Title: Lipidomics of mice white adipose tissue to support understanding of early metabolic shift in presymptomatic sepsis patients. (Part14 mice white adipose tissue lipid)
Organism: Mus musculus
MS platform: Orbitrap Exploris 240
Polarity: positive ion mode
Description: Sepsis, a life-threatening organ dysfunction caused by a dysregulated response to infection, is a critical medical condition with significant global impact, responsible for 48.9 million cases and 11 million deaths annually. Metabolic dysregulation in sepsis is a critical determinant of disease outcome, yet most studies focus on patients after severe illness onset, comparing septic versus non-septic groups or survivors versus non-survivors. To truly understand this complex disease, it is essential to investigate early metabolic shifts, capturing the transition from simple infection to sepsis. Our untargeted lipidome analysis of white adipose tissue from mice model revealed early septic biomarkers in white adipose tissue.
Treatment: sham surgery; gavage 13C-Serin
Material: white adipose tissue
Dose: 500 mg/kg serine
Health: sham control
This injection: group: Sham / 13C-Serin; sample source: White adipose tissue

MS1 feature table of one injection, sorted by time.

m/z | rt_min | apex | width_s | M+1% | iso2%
597.596 | 9.64 | 7.0e5 | 8 | 43 | 16
1098.013 | 9.65 | 1.2e6 | 5 | 75 | 29
596.573 | 9.65 | 7.1e5 | 6 | - | -
768.554 | 9.65 | 6.7e5 | 11 | 50 | 21
790.559 | 9.66 | 1.0e6 | 12 | 55 | -
1124.975 | 9.66 | 5.8e5 | 6 | 69 | 34
1107.169 | 9.69 | 1.5e6 | 10 | 68 | -
808.584 | 9.69 | 1.3e6 | 10 | - | -
1160.232 | 9.69 | 8.3e5 | 10 | 93 | 108
1133.204 | 9.69 | 6.7e5 | 8 | 84 | 59
848.556 | 9.69 | 6.5e5 | 7 | 65 | 28
814.535 | 9.69 | 5.4e5 | 10 | 47 | -
720.549 | 9.69 | 3.9e5 | 9 | - | -
832.582 | 9.70 | 2.8e6 | 8 | 50 | 18
1104.170 | 9.70 | 2.4e6 | 10 | 102 | -
1002.249 | 9.70 | 3.7e5 | 5 | - | -
894.554 | 9.70 | 3.6e5 | 12 | 75 | -
824.556 | 9.71 | 3.3e5 | 10 | 53 | -
809.586 | 9.72 | 6.9e5 | 10 | - | -
814.611 | 9.72 | 4.6e5 | 10 | - | -
1132.202 | 9.74 | 5.7e5 | 8 | - | -
1164.228 | 9.74 | 4.1e5 | 9 | 56 | -
928.266 | 9.75 | 8.5e5 | 10 | 48 | -
770.606 | 9.75 | 3.7e5 | 10 | 63 | -
1028.173 | 9.76 | 4.5e5 | 20 | - | -
891.283 | 9.78 | 2.6e6 | 10 | - | -
881.159 | 9.78 | 3.2e5 | 16 | 48 | -
915.116 | 9.81 | 3.1e6 | 9 | 80 | 89
892.282 | 9.81 | 2.2e6 | 9 | 54 | 38
899.139 | 9.81 | 1.5e6 | 9 | - | -
877.160 | 9.81 | 1.4e6 | 11 | 88 | 85
921.204 | 9.81 | 8.2e5 | 7 | - | -
863.253 | 9.81 | 3.6e5 | 8 | - | -
836.616 | 9.82 | 4.4e6 | 11 | 57 | 17
950.249 | 9.82 | 4.2e6 | 9 | 88 | 83
890.283 | 9.82 | 3.0e6 | 10 | - | -
901.136 | 9.82 | 1.4e6 | 9 | 56 | 32
900.141 | 9.82 | 1.4e6 | 9 | - | -
920.203 | 9.83 | 7.0e5 | 8 | - | -
908.201 | 9.83 | 6.7e5 | 5 | 78 | 75
862.252 | 9.83 | 4.1e5 | 9 | - | -
605.442 | 9.87 | 4.7e5 | 11 | - | -
1152.944 | 9.87 | 3.5e5 | 9 | - | -
1044.203 | 9.88 | 2.4e6 | 11 | - | -
547.472 | 9.88 | 6.6e5 | 11 | 38 | -
565.483 | 9.88 | 3.4e5 | 9 | 37 | -
649.435 | 9.88 | 3.3e5 | 9 | 40 | -
1086.245 | 9.88 | 3.3e5 | 11 | 103 | 90
1046.203 | 9.89 | 2.2e6 | 11 | 64 | 39
1100.266 | 9.89 | 9.4e5 | 11 | 83 | -
852.250 | 9.89 | 6.6e5 | 42 | 56 | 22
337.274 | 9.89 | 4.1e5 | 10 | 24 | -
610.541 | 9.90 | 1.6e6 | 10 | 37 | -
1072.233 | 9.90 | 6.3e5 | 10 | 83 | 99
285.242 | 9.90 | 5.3e5 | 9 | - | -
1151.941 | 9.90 | 4.5e5 | 10 | - | -
603.439 | 9.91 | 4.0e6 | 11 | 41 | -
815.214 | 9.91 | 1.0e6 | 9 | 76 | 66
624.557 | 9.92 | 1.1e6 | 8 | 41 | 9
1102.266 | 9.92 | 7.9e5 | 9 | 66 | -
1058.312 | 9.98 | 8.0e5 | 11 | 95 | 92
722.529 | 9.98 | 5.3e5 | 10 | 67 | -
568.566 | 9.98 | 4.5e5 | 7 | 47 | -
1031.277 | 10.00 | 6.4e5 | 5 | 80 | 53
1030.278 | 10.00 | 5.8e5 | 5 | - | -
709.514 | 10.00 | 4.7e5 | 6 | - | -
733.621 | 10.01 | 1.8e6 | 9 | 42 | 14
750.542 | 10.01 | 1.0e6 | 14 | 53 | -
745.623 | 10.01 | 4.1e5 | 7 | - | -
942.559 | 10.02 | 9.4e5 | 10 | - | -
970.555 | 10.02 | 8.1e5 | 10 | 48 | -
763.237 | 10.02 | 5.7e5 | 11 | - | -
939.543 | 10.02 | 4.8e5 | 5 | - | -
1006.529 | 10.02 | 3.7e5 | 5 | - | -
1002.247 | 10.03 | 1.6e6 | 9 | 99 | 86
586.522 | 10.03 | 5.7e5 | 10 | - | -
887.540 | 10.03 | 3.3e5 | 4 | - | -
760.236 | 10.04 | 1.4e6 | 10 | 77 | 62
768.555 | 10.04 | 1.1e6 | 10 | - | -
843.086 | 10.04 | 7.6e5 | 10 | 66 | -
894.565 | 10.04 | 3.8e5 | 4 | - | -
876.569 | 10.05 | 1.5e6 | 12 | - | -
1225.883 | 10.05 | 1.3e6 | 8 | - | -
1263.856 | 10.05 | 8.5e5 | 8 | 77 | -
927.252 | 10.05 | 5.4e5 | 7 | - | -
227.448 | 10.05 | 4.3e5 | 4 | - | -
809.084 | 10.06 | 2.3e6 | 8 | - | -
839.569 | 10.06 | 1.2e6 | 8 | - | -
413.279 | 10.06 | 8.8e5 | 10 | - | -
748.587 | 10.06 | 8.6e5 | 11 | - | -
1240.352 | 10.06 | 7.7e5 | 6 | 118 | -
892.546 | 10.06 | 5.6e5 | 11 | - | -
866.545 | 10.06 | 5.4e5 | 11 | - | -
546.526 | 10.06 | 5.0e5 | 9 | - | -
805.575 | 10.07 | 2.9e6 | 9 | 90 | -
797.592 | 10.07 | 2.7e6 | 9 | 114 | -
1198.375 | 10.07 | 1.4e6 | 8 | 141 | -
726.541 | 10.07 | 1.3e6 | 12 | 53 | -
769.556 | 10.07 | 8.4e5 | 12 | - | -
794.606 | 10.07 | 8.3e5 | 10 | - | -
